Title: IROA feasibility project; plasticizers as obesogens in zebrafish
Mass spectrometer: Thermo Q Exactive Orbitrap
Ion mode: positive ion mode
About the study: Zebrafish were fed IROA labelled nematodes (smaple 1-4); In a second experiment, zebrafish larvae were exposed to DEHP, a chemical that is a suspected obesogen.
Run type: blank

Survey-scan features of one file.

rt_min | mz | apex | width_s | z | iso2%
14.01 | 279.102 | 1.6e4 | 3 | - | -
14.02 | 90.507 | 3.3e4 | 6 | - | -
14.02 | 293.174 | 2.6e4 | 9 | - | -
14.02 | 393.202 | 1.8e4 | 4 | - | -
14.03 | 84.058 | 3.8e4 | 1 | - | -
14.03 | 263.198 | 2.2e4 | 5 | - | -
14.03 | 207.137 | 1.8e4 | 3 | - | -
14.04 | 271.227 | 4.1e4 | 3 | - | -
14.05 | 88.076 | 1.3e5 | 41 | - | -
14.05 | 84.058 | 4.3e4 | 5 | - | -
14.05 | 702.215 | 7.2e4 | 16 | 1 | 49
14.05 | 191.086 | 2.3e4 | 2 | - | -
14.06 | 82.022 | 1.8e4 | 5 | - | -
14.06 | 197.153 | 4.0e4 | 4 | - | -
14.06 | 708.166 | 3.5e4 | 17 | - | -
14.06 | 317.209 | 2.7e4 | 3 | - | -
14.07 | 90.507 | 4.0e4 | 4 | - | -
14.07 | 85.076 | 1.2e5 | 1 | - | -
14.07 | 410.348 | 7.8e4 | 3 | 1 | -
14.07 | 415.303 | 3.4e4 | 3 | - | -
14.07 | 709.168 | 2.9e4 | 18 | - | -
14.07 | 229.085 | 2.6e4 | 3 | - | -
14.07 | 393.321 | 1.9e4 | 3 | - | -
14.08 | 153.091 | 1.2e5 | 3 | 1 | -
14.08 | 705.209 | 2.0e4 | 14 | 1 | -
14.09 | 327.076 | 5.9e4 | 2 | - | -
14.09 | 707.166 | 4.9e4 | 18 | - | -
14.09 | 200.201 | 2.6e4 | 4 | - | -
14.09 | 169.159 | 2.7e4 | 39 | - | -
14.10 | 132.531 | 2.0e4 | 7 | - | -
14.10 | 786.587 | 1.7e4 | 28 | - | -
14.11 | 110.522 | 3.1e4 | 32 | - | -
14.11 | 89.506 | 2.8e4 | 2 | - | -
14.11 | 267.232 | 2.2e4 | 9 | - | -
14.12 | 207.174 | 3.0e4 | 3 | - | -
14.12 | 634.452 | 1.8e4 | 5 | - | -
14.14 | 90.507 | 3.7e4 | 2 | - | -
14.14 | 258.279 | 2.8e4 | 4 | - | -
14.14 | 335.217 | 2.4e4 | 16 | - | -
14.14 | 349.294 | 9.6e4 | 3 | - | -
14.14 | 371.277 | 8.7e4 | 3 | 1 | -
14.14 | 295.227 | 4.4e4 | 3 | - | -
14.14 | 121.086 | 2.6e4 | 3 | - | -
14.15 | 261.241 | 1.1e5 | 3 | 1 | -
14.15 | 278.269 | 2.4e4 | 3 | - | -
14.16 | 83.056 | 2.5e4 | 3 | - | -
14.16 | 350.296 | 2.0e4 | 3 | - | -
14.16 | 325.236 | 2.5e4 | 3 | - | -
14.17 | 300.289 | 5.3e4 | 4 | 1 | -
14.17 | 84.058 | 3.9e4 | 2 | - | -
14.17 | 385.201 | 3.7e4 | 3 | 1 | -
14.17 | 89.507 | 3.3e4 | 28 | - | -
14.17 | 271.227 | 3.7e4 | 3 | - | -
14.18 | 590.428 | 3.0e4 | 3 | 1 | -
14.18 | 199.169 | 8.6e4 | 3 | 1 | -
14.18 | 84.057 | 4.0e4 | 1 | - | -
14.19 | 181.159 | 3.0e4 | 3 | - | -
14.19 | 90.507 | 3.6e4 | 2 | - | -
14.19 | 256.263 | 2.6e4 | 4 | - | -
14.20 | 179.106 | 1.8e4 | 7 | - | -
14.20 | 306.205 | 9.0e4 | 3 | 1 | -
14.20 | 255.232 | 8.6e4 | 3 | 1 | -
14.20 | 335.234 | 8.3e4 | 3 | 1 | -
14.20 | 316.320 | 6.8e4 | 4 | 1 | -
14.20 | 320.220 | 6.0e4 | 3 | - | -
14.20 | 272.294 | 3.0e4 | 5 | - | -
14.20 | 208.098 | 1.8e4 | 2 | - | -
14.20 | 265.178 | 1.6e4 | 3 | - | -
14.21 | 337.211 | 7.4e4 | 3 | 1 | -
14.21 | 336.215 | 5.8e4 | 3 | - | -
14.21 | 175.112 | 4.4e4 | 3 | - | -
14.21 | 181.086 | 4.1e4 | 2 | - | -
14.21 | 163.075 | 3.9e4 | 3 | - | -
14.21 | 165.054 | 3.3e4 | 2 | - | -
14.21 | 262.143 | 3.2e4 | 2 | - | -
14.21 | 219.606 | 2.8e4 | 3 | 2 | -
14.21 | 83.040 | 2.7e4 | 6 | - | -
14.21 | 137.132 | 2.1e4 | 4 | - | -
14.21 | 340.188 | 3.2e4 | 3 | - | -
14.22 | 121.065 | 1.7e4 | 3 | - | -
14.22 | 198.601 | 1.8e4 | 3 | - | -
14.22 | 84.058 | 4.2e4 | 5 | - | -
14.22 | 90.507 | 3.4e4 | 3 | - | -
14.22 | 207.174 | 3.3e4 | 3 | - | -
14.23 | 213.185 | 6.6e4 | 5 | 1 | -
14.23 | 79.018 | 4.7e4 | 5 | - | -
14.25 | 383.204 | 2.3e4 | 3 | - | -
14.25 | 546.400 | 4.2e4 | 4 | - | -
14.25 | 433.991 | 1.7e4 | 10 | - | -
14.26 | 259.190 | 2.5e4 | 3 | - | -
14.26 | 335.216 | 2.4e4 | 6 | - | -
14.27 | 325.236 | 2.8e4 | 3 | - | -
14.27 | 283.262 | 1.2e5 | 3 | 1 | -
14.28 | 90.507 | 3.1e4 | 2 | - | -
14.28 | 265.252 | 2.3e4 | 3 | - | -
14.28 | 434.466 | 1.6e4 | 6 | - | -
14.28 | 79.018 | 3.6e4 | 2 | - | -
14.29 | 365.135 | 8.9e4 | 3 | 1 | -
14.29 | 84.057 | 3.9e4 | 1 | - | -
14.29 | 343.153 | 3.9e4 | 3 | 1 | -
